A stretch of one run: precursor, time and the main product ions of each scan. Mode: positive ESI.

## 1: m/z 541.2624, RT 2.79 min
strong (>30%): 541.262
medium (5-30%): 539.269
weak (<5%): 207.971 251.075 271.132 306.763 340.104 383.933 393.196 451.210 472.746 481.143 481.258 482.263

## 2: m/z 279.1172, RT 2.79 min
strong (>30%): 147.038 160.047 178.999 205.016 249.041 279.119
medium (5-30%): 89.060 138.031 158.970 160.986 161.046 182.059 204.070 231.038

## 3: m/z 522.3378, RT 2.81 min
strong (>30%): 89.059 133.086 503.306 520.332
medium (5-30%): 177.112 221.138 504.309
weak (<5%): 87.044 134.089 265.164 309.194 459.280 505.310 522.337

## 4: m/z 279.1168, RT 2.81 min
strong (>30%): 139.051 159.050 160.045 161.067 181.063 183.089 196.087 205.013 205.091 227.102 235.094 249.120 256.109 279.120

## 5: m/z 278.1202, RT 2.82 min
strong (>30%): 278.120
medium (5-30%): 139.052 146.039 159.052 161.063 174.071 181.059 183.078 196.085 205.091 207.053 227.105
weak (<5%): 249.115 251.078

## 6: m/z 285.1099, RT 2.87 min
strong (>30%): 285.112
medium (5-30%): 89.058 115.077 146.040 161.063 168.054 181.064 183.080 190.067 203.141 225.091 234.092 247.107 251.081

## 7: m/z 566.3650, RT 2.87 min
strong (>30%): 547.332 564.359
medium (5-30%): 89.059 133.085 177.111 548.335 566.365
weak (<5%): 87.044 221.138 265.165 549.339

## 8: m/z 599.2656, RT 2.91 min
strong (>30%): 597.272 599.268
medium (5-30%): 481.261 539.268 540.273
weak (<5%): 482.265

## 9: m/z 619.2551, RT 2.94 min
strong (>30%): 616.350 619.256
medium (5-30%): 245.939 247.937 289.946 331.953 351.959 393.967 455.989 477.989 540.008 561.250 615.349 617.340

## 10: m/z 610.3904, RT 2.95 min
strong (>30%): 591.359 608.385
medium (5-30%): 89.059 133.086 177.112 592.360 610.392
weak (<5%): 87.043 134.090 221.138 593.365

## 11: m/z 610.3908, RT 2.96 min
strong (>30%): 591.359 608.385
medium (5-30%): 89.059 133.086 177.112 592.363 610.389
weak (<5%): 87.044 134.089 221.138 265.164 593.366

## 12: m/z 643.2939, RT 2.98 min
strong (>30%): 643.293
medium (5-30%): 641.300
weak (<5%): 177.110 207.060 233.070 251.085 317.095 321.116 335.175 462.891 495.579 513.188 561.153 583.295

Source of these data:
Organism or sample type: Homo sapiens
MS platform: maXis
Study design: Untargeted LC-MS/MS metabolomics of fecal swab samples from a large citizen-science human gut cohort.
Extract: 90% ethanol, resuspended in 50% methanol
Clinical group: unhealthy (not otherwise specified)
Material: feces
Study: AmericanGut3K dataset
Tags: Fecal
